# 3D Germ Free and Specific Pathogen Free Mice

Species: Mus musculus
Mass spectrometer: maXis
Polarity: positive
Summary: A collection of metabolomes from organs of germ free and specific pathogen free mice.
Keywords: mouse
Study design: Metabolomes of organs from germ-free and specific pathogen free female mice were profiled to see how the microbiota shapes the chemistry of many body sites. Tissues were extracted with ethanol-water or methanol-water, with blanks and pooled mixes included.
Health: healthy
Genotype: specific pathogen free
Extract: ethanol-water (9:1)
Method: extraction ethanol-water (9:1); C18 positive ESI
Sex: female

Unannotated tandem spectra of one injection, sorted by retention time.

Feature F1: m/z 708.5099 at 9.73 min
[95.081,8]
[98.985,10]
[115.079,9]
[133.092,9]
[175.061,11]
[184.073,44]
[234.176,10]
[295.174,8]
[333.411,8]
[363.183,11]
[371.159,8]
[450.948,8]
[486.196,8]
[488.091,10]
[495.011,13]
[495.267,29]
[496.258,22]
[539.459,8]
[551.331,89]
[552.341,30]
[552.417,8]
[569.318,8]
[575.977,11]
[605.344,10]
[607.389,100]
[608.389,28]
[608.445,14]
[609.385,16]
[612.451,8]
[623.982,8]
[663.451,53]
[664.459,26]
[665.460,16]
[702.031,9]
[704.524,8]
[706.551,9]

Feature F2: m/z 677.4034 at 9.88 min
[147.118,6]
[176.067,5]
[184.890,5]
[199.129,6]
[285.816,7]
[321.237,5]
[332.764,5]
[333.018,5]
[342.771,5]
[343.076,7]
[377.191,7]
[377.273,5]
[413.266,6]
[415.991,5]
[419.306,7]
[432.739,7]
[433.020,5]
[435.306,6]
[439.198,11]
[461.374,5]
[495.265,42]
[496.269,17]
[518.837,8]
[525.268,6]
[551.331,100]
[551.434,7]
[552.325,14]
[556.559,5]
[605.871,5]
[606.914,7]
[607.387,74]
[608.394,17]
[609.414,6]
[663.450,34]
[664.445,14]
[677.413,12]

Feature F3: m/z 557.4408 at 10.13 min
[90.970,12]
[133.103,10]
[137.056,15]
[184.893,7]
[191.908,9]
[222.848,13]
[242.845,9]
[267.980,11]
[268.106,18]
[289.843,7]
[299.328,8]
[312.905,12]
[313.211,9]
[314.926,12]
[342.778,8]
[357.199,8]
[361.276,11]
[387.018,12]
[387.797,8]
[392.166,10]
[417.119,8]
[418.135,8]
[425.377,10]
[431.388,15]
[441.337,8]
[444.919,9]
[469.200,9]
[485.387,13]
[489.348,8]
[498.377,7]
[515.331,15]
[518.488,9]
[548.793,8]
[553.876,7]
[554.367,10]
[557.436,100]

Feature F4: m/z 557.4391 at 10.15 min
[80.947,15]
[87.049,12]
[120.008,17]
[144.003,14]
[150.106,16]
[157.112,13]
[179.120,10]
[184.885,12]
[190.899,11]
[216.146,15]
[220.012,11]
[220.962,8]
[221.143,11]
[224.019,14]
[258.812,16]
[268.820,9]
[280.901,12]
[284.830,8]
[296.193,9]
[306.208,10]
[308.882,14]
[312.301,11]
[316.142,18]
[344.776,12]
[386.175,10]
[391.148,10]
[419.327,11]
[425.177,11]
[428.277,19]
[456.355,11]
[527.203,9]
[531.777,11]
[537.365,14]
[553.479,13]
[555.412,15]
[557.442,100]

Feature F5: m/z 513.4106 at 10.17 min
[162.903,8]
[170.053,9]
[178.920,13]
[181.951,10]
[190.920,9]
[195.099,8]
[205.057,9]
[227.217,12]
[230.250,9]
[233.137,11]
[258.869,11]
[262.798,11]
[270.034,8]
[283.263,22]
[285.276,9]
[310.834,7]
[314.119,7]
[318.795,11]
[336.791,11]
[337.806,13]
[345.197,11]
[363.797,10]
[371.159,7]
[381.792,21]
[385.183,12]
[423.194,8]
[426.784,8]
[444.684,15]
[447.295,9]
[452.245,8]
[468.727,8]
[469.782,11]
[510.517,7]
[511.344,10]
[511.394,6]
[513.412,100]

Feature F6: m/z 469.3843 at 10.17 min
[136.117,9]
[164.995,5]
[184.894,12]
[185.886,8]
[191.897,6]
[198.862,7]
[213.015,8]
[222.160,13]
[239.145,5]
[268.823,8]
[284.808,9]
[285.810,5]
[296.288,8]
[299.359,7]
[317.815,5]
[353.314,9]
[371.166,6]
[400.994,11]
[404.909,4]
[427.298,12]
[467.286,4]
[467.531,7]
[469.386,100]

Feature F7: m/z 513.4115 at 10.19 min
[135.006,9]
[149.138,7]
[173.149,6]
[180.866,7]
[181.950,9]
[223.091,6]
[226.883,7]
[234.024,7]
[254.258,9]
[256.269,10]
[283.254,6]
[285.820,6]
[286.980,7]
[299.200,8]
[310.308,8]
[313.253,6]
[318.788,9]
[325.379,12]
[334.809,10]
[348.113,8]
[349.238,7]
[350.316,8]
[371.166,6]
[375.175,7]
[390.255,8]
[395.294,10]
[423.333,6]
[443.113,8]
[458.390,7]
[465.753,10]
[469.329,8]
[476.405,8]
[487.713,9]
[511.298,9]
[511.387,10]
[513.407,100]

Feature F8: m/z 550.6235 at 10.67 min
[89.060,11]
[133.085,11]
[142.940,13]
[163.052,12]
[193.143,13]
[199.067,12]
[213.108,13]
[216.915,13]
[218.922,15]
[235.236,14]
[268.996,13]
[273.034,11]
[285.880,12]
[317.957,11]
[322.717,11]
[336.984,11]
[338.339,13]
[344.776,12]
[346.790,13]
[385.132,11]
[405.753,13]
[417.212,16]
[431.235,12]
[447.320,11]
[447.396,11]
[455.174,11]
[461.434,11]
[482.267,13]
[487.467,10]
[497.275,32]
[529.505,10]
[547.289,10]
[547.433,12]
[548.574,14]
[548.820,11]
[550.623,100]

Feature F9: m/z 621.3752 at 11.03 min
[104.010,16]
[162.049,15]
[184.892,16]
[190.964,12]
[239.982,14]
[243.949,13]
[246.958,13]
[248.175,16]
[263.194,12]
[273.189,13]
[291.070,14]
[291.195,14]
[299.139,12]
[313.181,100]
[314.185,18]
[315.075,13]
[315.184,12]
[316.184,13]
[372.151,13]
[449.071,13]
[456.270,18]
[485.363,13]
[496.042,12]
[551.362,13]
[553.391,46]
[554.384,17]
[555.397,13]
[573.355,26]
[573.394,14]
[575.405,12]
[612.141,16]
[618.378,13]
[618.517,14]
[619.264,14]
[619.363,52]
[619.438,23]

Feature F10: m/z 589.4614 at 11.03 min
[94.076,8]
[117.956,8]
[126.972,5]
[162.883,6]
[166.095,7]
[198.865,6]
[199.034,6]
[200.937,7]
[206.992,9]
[211.093,5]
[248.726,6]
[252.875,5]
[256.234,6]
[278.249,5]
[297.285,7]
[309.186,5]
[310.319,6]
[312.213,6]
[313.204,5]
[332.207,5]
[341.845,6]
[351.229,9]
[425.193,6]
[429.289,5]
[436.976,7]
[463.081,7]
[475.058,6]
[505.325,5]
[516.454,6]
[533.033,7]
[535.915,5]
[567.839,6]
[573.009,5]
[584.141,6]
[587.326,6]
[587.548,100]

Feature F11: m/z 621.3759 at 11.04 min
[88.055,12]
[104.997,11]
[136.141,11]
[158.961,13]
[165.987,13]
[203.124,13]
[273.169,11]
[284.813,10]
[287.078,13]
[288.819,12]
[291.202,13]
[312.171,16]
[313.179,100]
[314.178,13]
[314.235,12]
[315.173,17]
[316.191,15]
[338.336,11]
[342.786,10]
[349.045,11]
[361.186,12]
[378.332,12]
[402.824,10]
[485.815,12]
[493.345,11]
[516.323,11]
[553.392,53]
[554.391,32]
[554.476,12]
[572.443,11]
[573.366,26]
[600.434,12]
[618.397,14]
[619.366,50]
[619.445,22]
[619.679,11]

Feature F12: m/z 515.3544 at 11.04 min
[164.008,9]
[164.921,11]
[204.153,9]
[223.056,11]
[226.894,16]
[231.087,13]
[234.155,16]
[242.847,14]
[256.265,23]
[257.269,9]
[277.795,10]
[281.068,10]
[284.793,11]
[289.123,8]
[291.810,14]
[296.994,13]
[309.098,13]
[333.342,11]
[338.819,12]
[355.163,11]
[363.782,9]
[376.957,9]
[393.199,12]
[408.786,11]
[426.777,9]
[443.378,14]
[467.342,11]
[471.291,10]
[471.322,10]
[471.382,14]
[513.331,11]
[513.404,12]
[513.450,9]
[513.581,8]
[515.351,100]
